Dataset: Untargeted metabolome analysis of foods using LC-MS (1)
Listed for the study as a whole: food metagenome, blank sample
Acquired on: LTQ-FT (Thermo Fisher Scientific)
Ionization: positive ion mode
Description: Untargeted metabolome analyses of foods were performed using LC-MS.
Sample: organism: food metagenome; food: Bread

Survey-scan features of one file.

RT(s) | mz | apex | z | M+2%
4659 | 402.357 | 1.8e4 | - | -
4659 | 538.351 | 1.7e4 | - | -
4659 | 355.230 | 1.2e4 | - | -
4659 | 394.619 | 8.9e3 | - | -
4659 | 432.237 | 8.5e3 | - | -
4662 | 765.468 | 9.6e3 | - | -
4666 | 490.293 | 1.1e5 | 1 | -
4666 | 656.401 | 3.0e4 | - | -
4666 | 351.253 | 8.9e3 | - | -
4670 | 364.269 | 3.5e4 | - | -
4670 | 373.240 | 1.6e4 | - | -
4673 | 322.274 | 8.9e4 | 1 | -
4673 | 508.303 | 2.3e4 | - | -
4673 | 362.266 | 1.1e4 | - | -
4673 | 809.507 | 1.1e4 | - | -
4677 | 279.232 | 9.4e4 | 1 | -
4677 | 683.416 | 8.2e4 | 1 | -
4677 | 629.498 | 8.1e4 | 1 | -
4677 | 682.411 | 6.5e4 | - | -
4677 | 651.478 | 3.3e4 | 1 | -
4677 | 981.692 | 2.2e4 | - | -
4677 | 612.374 | 1.9e4 | - | -
4677 | 562.070 | 1.7e4 | - | -
4677 | 637.487 | 1.4e4 | - | -
4677 | 440.273 | 9.4e3 | - | -
4677 | 623.509 | 8.4e3 | - | -
4677 | 413.288 | 8.0e3 | - | -
4682 | 408.332 | 1.1e4 | - | -
4682 | 1071.737 | 1.0e4 | - | -
4682 | 1039.795 | 9.7e3 | - | -
4682 | 410.197 | 9.1e3 | - | -
4682 | 283.263 | 8.5e3 | - | -
4686 | 616.346 | 8.2e4 | 1 | 7
4686 | 426.288 | 1.4e4 | - | -
4686 | 580.340 | 1.1e4 | - | -
4692 | 330.336 | 5.9e4 | 1 | -
4692 | 815.563 | 1.6e4 | - | -
4692 | 745.550 | 1.3e4 | - | -
4692 | 568.349 | 1.3e4 | - | -
4695 | 728.560 | 1.8e4 | - | -
